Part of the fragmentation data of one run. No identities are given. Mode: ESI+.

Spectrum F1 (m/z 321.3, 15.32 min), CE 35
strong [> 50 %] | 130.1 256.7
medium [10–50 %] | 289.5 312.5 313.3
weak [≤ 10 %] | 131.1 193.1 231.3 238.6 239.7 247.8 257.7 276.6 280.6 290.3 302.2

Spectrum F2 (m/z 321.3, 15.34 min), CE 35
strong [> 50 %] | 130.0 256.7
medium [10–50 %] | 247.7 257.7 289.6 312.5 313.3
weak [≤ 10 %] | 131.1 191.0 193.2 198.4 231.0 238.8 276.6 280.6 290.3 302.4 303.4

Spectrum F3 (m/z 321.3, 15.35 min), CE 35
strong [> 50 %] | 130.0 256.7 312.4
medium [10–50 %] | 257.7 289.7
weak [≤ 10 %] | 131.1 191.1 198.1 231.1 238.8 247.7 276.5 280.5 281.2 290.7 304.0 313.1 313.7

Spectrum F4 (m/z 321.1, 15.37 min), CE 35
strong [> 50 %] | 130.0 256.7
medium [10–50 %] | 289.6 312.5
weak [≤ 10 %] | 131.2 191.2 192.9 238.6 247.6 257.7 280.6 290.3 313.4

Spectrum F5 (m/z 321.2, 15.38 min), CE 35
strong [> 50 %] | 130.1 256.7
medium [10–50 %] | 289.7 312.5
weak [≤ 10 %] | 131.0 191.1 193.1 198.1 231.0 238.5 247.6 257.6 258.3 276.6 280.6 290.7 303.4 313.2 313.9

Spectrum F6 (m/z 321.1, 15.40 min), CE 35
strong [> 50 %] | 130.1 256.7
medium [10–50 %] | 257.6 289.7 312.6 313.4
weak [≤ 10 %] | 131.0 176.0 191.1 193.1 238.5 247.8 276.4 279.1 280.8 290.7 303.8

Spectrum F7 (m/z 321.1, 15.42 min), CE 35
strong [> 50 %] | 130.0 256.7
medium [10–50 %] | 289.5 312.4 313.3
weak [≤ 10 %] | 131.1 191.0 193.0 198.1 238.6 239.5 247.7 248.4 257.7 276.7 279.0 280.4 290.2 302.1 303.4

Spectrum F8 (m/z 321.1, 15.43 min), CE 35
strong [> 50 %] | 130.0 256.5
medium [10–50 %] | 247.6 257.2 257.8 289.7 312.1 312.8
weak [≤ 10 %] | 131.0 176.1 190.9 193.2 198.2 238.7 270.9 276.8 279.2 280.4 290.7 302.0 303.2 313.8

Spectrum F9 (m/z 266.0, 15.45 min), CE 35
strong [> 50 %] | 249.1
medium [10–50 %] | 150.1

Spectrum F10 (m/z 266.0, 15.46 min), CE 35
strong [> 50 %] | 249.2
medium [10–50 %] | 150.1
weak [≤ 10 %] | 248.6

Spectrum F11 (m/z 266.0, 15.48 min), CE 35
strong [> 50 %] | 249.1
medium [10–50 %] | 150.0

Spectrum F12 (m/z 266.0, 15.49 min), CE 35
strong [> 50 %] | 249.1
medium [10–50 %] | 150.1

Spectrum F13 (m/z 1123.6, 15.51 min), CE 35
strong [> 50 %] | 1065.6 1066.6
medium [10–50 %] | 1067.6 1105.6 1106.6
weak [≤ 10 %] | 863.5 898.4 994.6 995.6 1037.6 1095.7 1096.8 1107.8

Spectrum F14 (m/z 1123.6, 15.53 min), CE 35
strong [> 50 %] | 1065.6 1066.7
medium [10–50 %] | 1067.7 1105.7 1106.7
weak [≤ 10 %] | 863.5 994.5 995.7 1037.6 1038.7 1095.7 1107.8

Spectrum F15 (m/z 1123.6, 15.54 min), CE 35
strong [> 50 %] | 1065.6 1066.6
medium [10–50 %] | 1067.8 1105.6 1106.6
weak [≤ 10 %] | 994.5 995.5 1037.7 1061.7 1095.6 1096.7 1107.8

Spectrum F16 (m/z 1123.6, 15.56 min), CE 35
strong [> 50 %] | 1065.7 1066.6
medium [10–50 %] | 1067.6 1105.7 1106.7
weak [≤ 10 %] | 863.5 994.6 995.6 1037.7 1095.8 1107.7

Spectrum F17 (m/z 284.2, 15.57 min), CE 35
strong [> 50 %] | 240.1
medium [10–50 %] | 194.1 196.2 201.2 238.1 241.2 266.1
weak [≤ 10 %] | 152.1 157.1 195.2 222.1 239.4 267.1

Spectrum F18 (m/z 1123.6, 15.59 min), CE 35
strong [> 50 %] | 1065.6 1066.6
medium [10–50 %] | 1067.7 1105.6 1106.6
weak [≤ 10 %] | 863.6 994.6 995.6 996.7 1037.6 1038.5 1061.6 1095.6 1096.7 1107.6

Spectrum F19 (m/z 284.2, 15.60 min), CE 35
strong [> 50 %] | 240.1
medium [10–50 %] | 194.2 196.2 201.1 238.2 241.1 266.2
weak [≤ 10 %] | 152.1 157.1 222.2 267.3

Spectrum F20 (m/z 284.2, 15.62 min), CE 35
strong [> 50 %] | 240.1
medium [10–50 %] | 194.2 196.1 201.2 238.1 241.2 266.1
weak [≤ 10 %] | 157.0 222.2 267.1

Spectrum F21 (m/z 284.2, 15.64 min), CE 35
strong [> 50 %] | 240.1
medium [10–50 %] | 194.1 196.2 201.1 238.2 241.1 266.2
weak [≤ 10 %] | 152.2 157.0 195.2 202.1 222.1 239.2 267.3

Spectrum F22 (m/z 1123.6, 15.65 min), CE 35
strong [> 50 %] | 1065.6 1066.6
medium [10–50 %] | 1067.6 1105.6 1106.6
weak [≤ 10 %] | 863.5 994.6 995.6 1037.7 1038.6 1095.6 1096.7 1107.8

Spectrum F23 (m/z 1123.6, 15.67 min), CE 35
strong [> 50 %] | 1065.7 1066.7
medium [10–50 %] | 1067.7 1105.6 1106.7
weak [≤ 10 %] | 994.5 995.6 1037.7 1095.7 1096.8 1107.8

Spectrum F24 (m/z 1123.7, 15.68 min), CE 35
strong [> 50 %] | 1065.7 1066.6
medium [10–50 %] | 1067.7 1105.7 1106.7
weak [≤ 10 %] | 863.5 994.6 995.6 1037.7 1038.7 1095.9 1096.8 1107.7

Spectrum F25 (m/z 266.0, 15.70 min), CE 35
strong [> 50 %] | 249.1

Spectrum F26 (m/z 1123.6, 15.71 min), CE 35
strong [> 50 %] | 1065.7 1066.6
medium [10–50 %] | 1067.7 1105.6 1106.7
weak [≤ 10 %] | 863.4 864.6 994.6 995.6 1037.6 1095.6 1096.6 1107.7

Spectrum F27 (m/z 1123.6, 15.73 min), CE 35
strong [> 50 %] | 1065.6 1066.6
medium [10–50 %] | 1067.7 1105.7 1106.7
weak [≤ 10 %] | 994.6 995.6 1037.6 1038.6 1095.6 1096.7 1107.8

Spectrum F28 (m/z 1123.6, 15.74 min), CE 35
strong [> 50 %] | 1065.6 1066.6
medium [10–50 %] | 1067.7 1105.6 1106.7
weak [≤ 10 %] | 863.4 898.7 994.5 995.6 1037.7 1038.7 1095.7 1096.7 1107.7

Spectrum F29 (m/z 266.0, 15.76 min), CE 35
strong [> 50 %] | 249.0

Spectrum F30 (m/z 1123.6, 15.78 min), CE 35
strong [> 50 %] | 1065.6 1066.6
medium [10–50 %] | 1067.7 1105.6 1106.7
weak [≤ 10 %] | 863.2 864.3 994.7 995.6 1037.7 1038.8 1061.7 1095.6 1107.7

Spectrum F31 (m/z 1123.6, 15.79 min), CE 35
strong [> 50 %] | 1065.6 1066.6
medium [10–50 %] | 1067.6 1105.6 1106.6
weak [≤ 10 %] | 898.4 994.6 995.5 1037.6 1038.7 1095.6 1096.7 1107.7

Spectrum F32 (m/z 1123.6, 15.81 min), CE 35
strong [> 50 %] | 1065.6 1066.6
medium [10–50 %] | 1067.7 1105.6 1106.7
weak [≤ 10 %] | 863.5 994.6 995.6 1037.6 1038.6 1095.6 1096.6 1107.7

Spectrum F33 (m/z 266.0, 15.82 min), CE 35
strong [> 50 %] | 249.0

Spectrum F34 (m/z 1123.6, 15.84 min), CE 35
strong [> 50 %] | 1065.6 1066.6
medium [10–50 %] | 1067.7 1105.7 1106.6
weak [≤ 10 %] | 863.6 994.6 995.6 1037.6 1038.6 1095.6 1107.8

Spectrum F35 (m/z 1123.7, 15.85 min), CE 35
strong [> 50 %] | 1065.6 1066.6
medium [10–50 %] | 1067.7 1105.6 1106.7
weak [≤ 10 %] | 863.5 994.5 995.6 1037.7 1038.7 1061.7 1095.6 1096.6 1107.7

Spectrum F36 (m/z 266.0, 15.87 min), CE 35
strong [> 50 %] | 249.2

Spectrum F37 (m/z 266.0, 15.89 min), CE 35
strong [> 50 %] | 249.1

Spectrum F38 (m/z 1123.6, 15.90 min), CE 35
strong [> 50 %] | 1065.6 1066.6
medium [10–50 %] | 1067.6 1105.6 1106.7
weak [≤ 10 %] | 863.5 994.6 995.6 1037.6 1038.6 1095.7 1107.7

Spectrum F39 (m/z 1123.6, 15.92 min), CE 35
strong [> 50 %] | 1065.6 1066.6
medium [10–50 %] | 1067.6 1105.7 1106.7
weak [≤ 10 %] | 898.6 994.6 995.6 1037.7 1038.7 1095.7 1096.6 1107.7

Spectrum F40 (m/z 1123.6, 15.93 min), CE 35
strong [> 50 %] | 1065.6 1066.7
medium [10–50 %] | 1067.6 1105.7 1106.7
weak [≤ 10 %] | 863.5 994.6 995.6 1037.8 1038.7 1095.7 1096.7 1107.8

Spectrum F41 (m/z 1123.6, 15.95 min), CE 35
strong [> 50 %] | 1065.6 1066.6
medium [10–50 %] | 1067.6 1105.7 1106.7
weak [≤ 10 %] | 863.4 994.6 995.7 1037.6 1095.8 1107.8

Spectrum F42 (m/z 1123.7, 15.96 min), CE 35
strong [> 50 %] | 1065.6 1066.6
medium [10–50 %] | 1067.6 1105.6 1106.6
weak [≤ 10 %] | 863.5 898.5 994.6 995.5 1037.6 1038.6 1095.6 1096.6 1107.7

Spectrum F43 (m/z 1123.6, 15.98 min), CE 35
strong [> 50 %] | 1065.7 1066.6
medium [10–50 %] | 1067.6 1105.7 1106.7
weak [≤ 10 %] | 863.6 994.6 995.6 1037.7 1095.7 1107.7

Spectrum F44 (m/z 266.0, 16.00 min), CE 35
strong [> 50 %] | 249.0

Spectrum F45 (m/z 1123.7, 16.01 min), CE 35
strong [> 50 %] | 1065.6 1066.6
medium [10–50 %] | 1067.7 1105.6 1106.6
weak [≤ 10 %] | 863.5 864.5 994.6 995.6 1037.5 1038.6 1095.6 1096.6 1107.7

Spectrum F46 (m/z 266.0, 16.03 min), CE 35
strong [> 50 %] | 249.0

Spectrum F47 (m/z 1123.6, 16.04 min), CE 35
strong [> 50 %] | 1065.7 1066.6
medium [10–50 %] | 1067.6 1105.7 1106.7
weak [≤ 10 %] | 863.5 994.6 995.6 1037.7 1038.7 1095.7 1096.7 1107.6

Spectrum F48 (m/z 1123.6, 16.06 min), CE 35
strong [> 50 %] | 1065.6 1066.6
medium [10–50 %] | 1067.6 1105.7 1106.7
weak [≤ 10 %] | 863.5 994.6 995.6 1037.6 1038.5 1095.6 1107.8

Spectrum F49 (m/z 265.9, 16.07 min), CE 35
strong [> 50 %] | 249.0

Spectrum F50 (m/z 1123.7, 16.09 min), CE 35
strong [> 50 %] | 1065.7 1066.6
medium [10–50 %] | 1067.6 1105.6 1106.7
weak [≤ 10 %] | 863.4 898.5 994.6 995.6 1037.7 1038.6 1061.6 1095.7 1096.7 1107.6

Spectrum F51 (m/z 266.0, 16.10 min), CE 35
strong [> 50 %] | 249.1

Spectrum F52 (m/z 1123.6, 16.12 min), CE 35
strong [> 50 %] | 1065.6 1066.6
medium [10–50 %] | 1067.7 1105.6 1106.6
weak [≤ 10 %] | 863.5 994.6 995.6 1037.7 1038.6 1095.6 1096.7 1107.7

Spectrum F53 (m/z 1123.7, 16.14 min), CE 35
strong [> 50 %] | 1065.6 1066.6
medium [10–50 %] | 1067.6 1105.7 1106.7
weak [≤ 10 %] | 863.6 898.6 994.6 995.7 1037.6 1038.6 1095.7 1096.7 1107.6

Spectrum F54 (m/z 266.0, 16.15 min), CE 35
strong [> 50 %] | 249.1

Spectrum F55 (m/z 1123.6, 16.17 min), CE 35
strong [> 50 %] | 1065.6 1066.7
medium [10–50 %] | 1067.6 1105.7 1106.7
weak [≤ 10 %] | 863.4 994.6 995.6 1037.6 1038.6 1095.7 1096.7 1107.7

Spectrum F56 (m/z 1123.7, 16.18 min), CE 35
strong [> 50 %] | 1065.6 1066.6
medium [10–50 %] | 1067.6 1105.6 1106.7
weak [≤ 10 %] | 994.6 995.7 1037.6 1038.6 1095.6 1096.7 1107.7

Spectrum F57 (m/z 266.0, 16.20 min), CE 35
strong [> 50 %] | 249.0

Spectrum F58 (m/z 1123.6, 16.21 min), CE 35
strong [> 50 %] | 1065.6 1066.6
medium [10–50 %] | 1067.7 1105.6 1106.6
weak [≤ 10 %] | 863.5 994.6 995.5 1037.6 1038.6 1095.7 1096.6 1107.6

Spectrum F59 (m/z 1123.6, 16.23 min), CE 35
strong [> 50 %] | 1065.6 1066.6
medium [10–50 %] | 1067.7 1105.6 1106.6
weak [≤ 10 %] | 863.4 898.5 994.6 995.6 1037.7 1038.6 1095.6 1096.6 1107.6

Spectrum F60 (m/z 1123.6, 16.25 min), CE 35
strong [> 50 %] | 1065.6 1066.6
medium [10–50 %] | 1067.6 1105.7 1106.6
weak [≤ 10 %] | 863.4 864.5 994.6 995.6 1037.7 1095.6 1096.6 1107.7

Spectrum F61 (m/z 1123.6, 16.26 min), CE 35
strong [> 50 %] | 1065.6 1066.6
medium [10–50 %] | 1067.7 1105.6 1106.7
weak [≤ 10 %] | 863.6 994.6 995.6 1037.6 1038.7 1095.6 1096.7 1107.7

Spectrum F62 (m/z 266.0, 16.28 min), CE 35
strong [> 50 %] | 249.1

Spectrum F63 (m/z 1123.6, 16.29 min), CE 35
strong [> 50 %] | 1065.6 1066.7
medium [10–50 %] | 1067.6 1105.7 1106.6
weak [≤ 10 %] | 863.5 994.6 995.6 1037.7 1038.6 1095.7 1096.7 1107.6

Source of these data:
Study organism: Lotus japonicus
Mass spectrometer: LTQ-FT (Thermo Fisher Scientific)
Run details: organism: Lotus japonicus; ecotype: MG-20; tissue: stem
Data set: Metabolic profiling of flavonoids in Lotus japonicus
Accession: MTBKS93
